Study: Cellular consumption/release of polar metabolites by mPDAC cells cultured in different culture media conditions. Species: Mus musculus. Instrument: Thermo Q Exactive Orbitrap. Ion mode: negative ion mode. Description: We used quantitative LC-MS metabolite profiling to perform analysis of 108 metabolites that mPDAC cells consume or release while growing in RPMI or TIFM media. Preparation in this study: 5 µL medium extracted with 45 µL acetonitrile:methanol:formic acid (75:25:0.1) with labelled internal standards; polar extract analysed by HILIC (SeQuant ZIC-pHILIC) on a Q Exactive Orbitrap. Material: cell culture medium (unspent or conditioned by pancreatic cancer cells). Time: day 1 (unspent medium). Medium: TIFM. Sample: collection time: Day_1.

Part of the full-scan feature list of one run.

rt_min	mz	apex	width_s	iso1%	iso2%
10.68	75.036	2.4e4	11	-	-
10.68	132.009	2.0e4	7	-	-
10.70	196.040	5.0e4	17	-	-
10.70	423.933	4.1e4	28	-	-
10.70	236.046	4.1e4	13	-	-
10.70	91.041	3.9e4	44	-	-
10.70	340.996	3.1e4	11	-	-
10.70	137.988	2.4e4	37	-	-
10.70	92.632	2.4e4	12	-	-
10.71	353.152	7.6e4	14	-	-
10.71	166.016	6.7e4	14	-	-
10.71	121.038	5.1e4	8	-	-
10.71	242.963	4.0e4	8	-	-
10.71	295.000	3.1e4	7	-	-
10.71	369.064	2.1e4	6	-	-
10.73	128.046	5.0e4	9	-	-
10.73	113.000	3.1e4	38	-	-
10.73	86.025	2.3e4	8	-	-
10.73	144.137	2.0e4	30	-	-
10.75	190.020	2.1e5	14	-	-
10.75	78.960	1.5e5	6	-	-
10.75	112.041	1.3e5	14	-	-
10.75	307.102	4.2e4	7	-	-
10.75	302.987	3.6e4	13	-	-
10.75	200.953	2.2e4	25	-	-
10.75	188.441	2.2e4	5	-	-
10.75	88.775	2.1e4	11	-	-
10.77	157.015	1.0e5	17	-	-
10.77	117.058	4.4e4	12	-	-
10.77	335.005	3.1e4	8	-	-
10.77	181.025	2.1e4	6	-	-
10.79	118.042	2.3e5	14	-	-
10.79	285.021	7.5e4	11	-	-
10.79	421.068	5.6e4	9	-	-
10.79	120.982	5.3e4	11	-	-
10.79	258.923	4.5e4	44	-	-
10.79	122.026	3.8e4	33	-	-
10.79	179.040	2.5e4	6	-	-
10.79	159.031	2.1e4	25	-	-
10.79	148.073	1.9e4	17	-	-
